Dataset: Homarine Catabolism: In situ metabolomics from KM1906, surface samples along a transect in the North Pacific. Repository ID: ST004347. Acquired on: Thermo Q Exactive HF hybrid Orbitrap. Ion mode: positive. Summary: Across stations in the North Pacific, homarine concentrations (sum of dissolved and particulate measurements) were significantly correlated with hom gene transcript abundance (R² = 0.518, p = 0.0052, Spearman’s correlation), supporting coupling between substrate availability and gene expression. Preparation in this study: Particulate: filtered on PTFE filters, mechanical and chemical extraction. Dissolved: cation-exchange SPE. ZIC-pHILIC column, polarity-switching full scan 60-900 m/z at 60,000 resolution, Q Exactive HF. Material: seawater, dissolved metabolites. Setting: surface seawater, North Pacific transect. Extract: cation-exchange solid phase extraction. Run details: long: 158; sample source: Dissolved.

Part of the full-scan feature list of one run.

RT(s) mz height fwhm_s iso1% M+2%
948 101.080 1.8e4 9 - -
950 266.915 1.7e4 58 - -
951 186.186 1.7e4 52 - -
952 435.951 1.7e4 101 - -
953 421.874 1.9e4 127 - -
955 164.971 1.9e4 43 - -
955 200.968 1.8e4 85 - -
956 469.939 4.3e4 124 - -
956 370.983 1.6e4 40 - -
956 522.873 2.1e4 57 - -
956 500.891 1.9e4 92 - -
956 504.862 1.8e4 12 - -
956 208.128 1.7e4 43 - -
956 100.051 1.6e4 69 - -
957 208.935 2.4e4 86 - -
957 207.018 2.2e4 43 - -
957 340.349 1.7e4 40 - -
957 227.553 1.6e4 57 - -
958 101.080 1.6e4 7 - -
958 320.969 1.6e4 24 - -
958 209.154 1.6e4 20 - -
958 202.180 1.6e4 27 - -
959 457.880 2.9e4 126 - -
959 393.958 1.9e4 43 - -
960 133.097 3.8e4 38 - -
960 578.868 1.6e4 85 - -
961 395.920 4.2e4 165 - -
962 186.953 3.2e4 48 - -
962 94.046 1.7e4 40 - -
962 506.853 1.6e4 31 - -
963 124.041 3.6e4 19 - -
963 229.200 1.7e4 41 - -
965 230.917 1.9e4 71 - -
967 159.158 1.6e4 53 - -
968 274.937 1.7e4 15 - -
969 518.902 1.7e4 39 - -
969 98.061 1.6e4 21 - -
970 274.274 8.7e4 4 - -
970 309.041 4.6e4 4 - -
970 288.290 3.6e4 7 - -
970 420.333 3.1e4 5 - -
970 358.202 2.7e4 8 - -
970 106.972 2.1e4 99 - -
970 265.178 2.0e4 32 - -
970 140.082 1.8e4 6 - -
970 109.077 1.8e4 51 - -
970 316.189 1.7e4 15 - -
970 104.108 1.6e4 11 - -
971 178.986 2.8e4 68 - -
976 202.144 1.5e4 7 - -
978 187.127 1.9e4 50 - -
978 357.974 1.7e4 113 - -
979 184.889 4.7e4 100 - -
979 214.984 1.9e4 67 - -
979 148.112 1.8e4 17 - -
979 110.061 1.8e4 41 - -
979 212.165 1.7e4 24 - -
980 392.961 2.6e4 138 - -
980 111.040 1.6e4 7 - -
980 261.121 1.6e4 84 - -
981 356.990 1.6e4 25 - -
981 477.870 1.6e4 26 - -
983 213.160 1.6e4 73 - -
984 277.098 1.9e4 49 - -
984 381.881 1.9e4 92 - -
984 211.097 1.6e4 59 - -
985 476.892 1.7e4 76 - -
988 221.017 1.8e4 61 - -
989 144.928 9.4e4 14 - -
989 240.884 2.0e4 77 - -
990 162.907 4.8e4 76 - -
991 399.891 5.6e4 178 - -
991 379.902 1.8e4 16 - -
992 502.881 2.3e4 33 - -
993 87.067 1.6e4 12 - -
994 141.051 6.1e4 9 - -
995 224.882 1.8e4 61 - -
995 356.280 1.7e4 33 - -
996 77.039 2.9e4 29 - -
996 504.862 1.6e4 26 - -
997 141.051 6.5e4 4 - -
997 141.984 1.6e4 14 - -
998 462.147 1.7e4 26 - -
999 218.985 1.8e4 90 - -
1002 163.033 2.0e4 26 - -
1002 309.041 1.6e4 32 - -
1007 552.872 2.0e4 128 - -
1008 141.051 7.3e4 10 - -
1009 198.950 2.2e4 59 - -
1009 139.112 1.6e4 69 - -
1010 338.870 1.9e4 31 - -
1011 130.958 1.6e4 34 - -
1012 77.039 3.3e4 15 - -
1013 303.903 2.0e4 48 - -
1015 86.097 1.6e4 108 - -
1016 256.984 1.8e4 51 - -
1018 124.097 1.6e4 62 - -
1019 111.040 1.6e4 22 - -
1020 141.051 7.6e4 97 - -
1020 77.039 3.5e4 10 - -
1020 202.934 2.1e4 62 - -
1021 101.080 1.7e4 65 - -
1021 467.119 1.6e4 10 - -
1023 94.046 2.0e4 26 - -
1023 299.943 1.8e4 9 - -
1023 159.065 1.5e4 136 - -
1024 122.007 6.9e4 184 - -
1024 82.014 1.8e4 127 - -
1027 191.128 1.8e4 45 - -
1028 344.893 2.8e4 158 - -
1029 452.882 5.2e4 86 - -
1029 140.959 4.5e4 181 - -
1029 143.011 1.8e4 8 - -
1029 178.123 1.7e4 65 - -
1029 75.094 1.6e4 23 - -
1030 78.956 3.9e4 182 - -
1030 129.957 2.3e4 42 - -
1031 242.955 2.4e4 11 - -
1031 107.967 1.9e4 179 - -
1031 273.961 1.6e4 26 - -
1032 280.900 1.8e4 81 - -
1033 333.056 1.6e4 35 - -
1034 242.908 3.0e4 95 - -
1036 438.843 2.0e4 56 - -
1038 96.958 9.8e4 182 - -
1038 338.870 2.2e4 18 - -
1038 218.896 1.9e4 35 - -
1039 474.894 7.1e4 177 - -
1039 318.939 6.8e4 16 - -
1039 77.039 5.2e4 44 - -
1039 313.984 3.8e4 7 - -
1039 390.965 2.7e4 19 - -
1039 440.907 2.2e4 30 - -
1039 176.962 1.8e4 52 - -
1039 135.067 1.6e4 26 - -
1040 240.919 5.0e4 94 - -
1040 375.938 4.8e4 96 - -
1040 309.042 3.3e4 4 - -
1040 277.098 2.5e4 37 - -
1040 198.944 1.9e4 50 - -
1040 252.046 1.9e4 64 - -
1040 504.862 1.7e4 49 - -
1040 214.903 1.6e4 10 - -
1040 209.154 1.6e4 53 - -
1040 87.067 1.5e4 40 - -
1040 100.040 1.5e4 25 - -
1040 435.951 1.5e4 25 - -
1041 397.916 4.1e4 173 - -
1041 321.914 3.1e4 179 - -
1041 294.973 2.6e4 14 - -
1041 380.899 2.0e4 72 - -
1041 95.019 1.7e4 79 - -
1041 280.984 1.7e4 84 - -
1042 142.004 3.9e4 37 - -
1042 274.894 2.9e4 36 - -
1042 456.883 2.3e4 16 - -
1042 482.837 2.2e4 47 - -
1042 213.160 2.1e4 19 - -
1042 216.160 1.8e4 36 - -
1042 185.117 1.6e4 56 - -
1042 379.901 1.6e4 16 - -
1042 479.863 2.5e4 175 - -
1042 304.937 2.2e4 76 - -
1042 266.915 1.8e4 59 - -
1042 536.864 1.7e4 54 - -
1042 284.295 1.6e4 41 - -
1043 362.929 2.3e4 39 - -
1043 171.960 1.9e4 100 - -
1043 93.045 1.6e4 28 - -
1044 322.911 8.8e4 179 28 -
1044 220.926 7.7e4 106 - -
1044 422.870 6.1e4 166 - -
1044 218.937 5.9e4 181 - -
1044 351.938 3.5e4 88 - -
1044 186.912 2.8e4 82 - -
1044 480.859 2.2e4 20 - -
1044 441.903 1.6e4 26 - -
1045 346.983 2.2e4 74 - -
1045 125.108 1.7e4 23 - -
1045 139.076 1.7e4 23 - -
1045 236.898 1.7e4 37 - -
1045 178.123 1.5e4 14 - -
1046 186.944 6.9e4 142 - -
1046 418.894 3.0e4 87 - -
1046 296.918 2.6e4 34 - -
1046 299.943 2.1e4 25 - -
1046 274.994 1.7e4 53 - -
1047 378.903 3.4e4 97 - -
1047 404.859 1.9e4 138 - -
1047 100.051 1.8e4 23 - -
1049 164.930 7.8e4 136 - -
1049 289.249 1.6e4 24 - -
1050 120.973 6.4e4 178 - -
1050 356.881 3.5e4 43 - -
1050 370.983 2.1e4 88 - -
1050 308.886 1.9e4 77 - -
1050 412.889 1.7e4 10 - -
1050 373.947 1.7e4 39 - -
1050 229.200 1.6e4 24 - -
1050 343.154 1.5e4 8 - -
